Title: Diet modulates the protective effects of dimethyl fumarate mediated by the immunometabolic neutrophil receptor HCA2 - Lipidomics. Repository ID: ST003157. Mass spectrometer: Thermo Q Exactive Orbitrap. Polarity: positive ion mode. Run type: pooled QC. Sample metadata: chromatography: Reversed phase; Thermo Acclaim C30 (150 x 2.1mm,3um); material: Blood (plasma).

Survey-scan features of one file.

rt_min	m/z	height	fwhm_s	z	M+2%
18.60	1021.724	5.5e5	10	1	-
18.60	911.752	2.3e5	6	-	-
18.63	753.669	8.0e5	12	-	-
18.63	721.633	7.3e5	8	1	-
18.63	888.764	6.6e5	10	1	-
18.63	914.779	6.0e5	10	1	-
18.63	920.738	3.1e5	16	-	-
18.63	768.703	3.0e5	10	1	-
18.63	894.723	2.8e5	6	-	-
18.63	859.696	2.7e5	10	1	-
18.63	855.743	2.3e5	9	-	-
18.63	871.734	1.9e5	22	-	-
18.63	828.688	1.7e5	7	-	-
18.63	967.808	1.5e5	12	-	-
18.63	965.718	1.4e5	12	-	-
18.63	937.825	1.4e5	14	-	-
18.63	339.154	1.3e5	102	-	-
18.65	1433.268	4.4e6	8	1	59
18.65	759.587	3.9e6	10	1	19
18.65	1142.365	2.3e6	10	1	104
18.65	493.423	1.9e6	10	1	-
18.65	785.585	1.8e6	10	1	-
18.65	1428.182	1.0e6	8	1	79
18.65	1459.283	9.9e5	8	1	61
18.65	1454.196	9.8e5	8	1	56
18.65	754.662	9.5e5	12	1	-
18.65	811.599	9.4e5	8	1	-
18.65	989.549	7.0e5	8	1	-
18.65	780.680	6.9e5	10	1	-
18.65	775.556	5.0e5	10	1	-
18.65	1057.534	4.7e5	10	1	-
18.65	1015.564	4.7e5	8	-	-
18.65	1481.213	4.7e5	8	-	-
18.65	1541.274	4.4e5	10	-	-
18.65	979.519	3.4e5	6	-	-
18.65	938.550	3.0e5	8	-	-
18.65	1125.523	2.9e5	6	-	-
18.65	1003.563	2.6e5	10	-	-
18.65	911.531	2.5e5	10	-	-
18.65	726.657	2.4e5	10	-	-
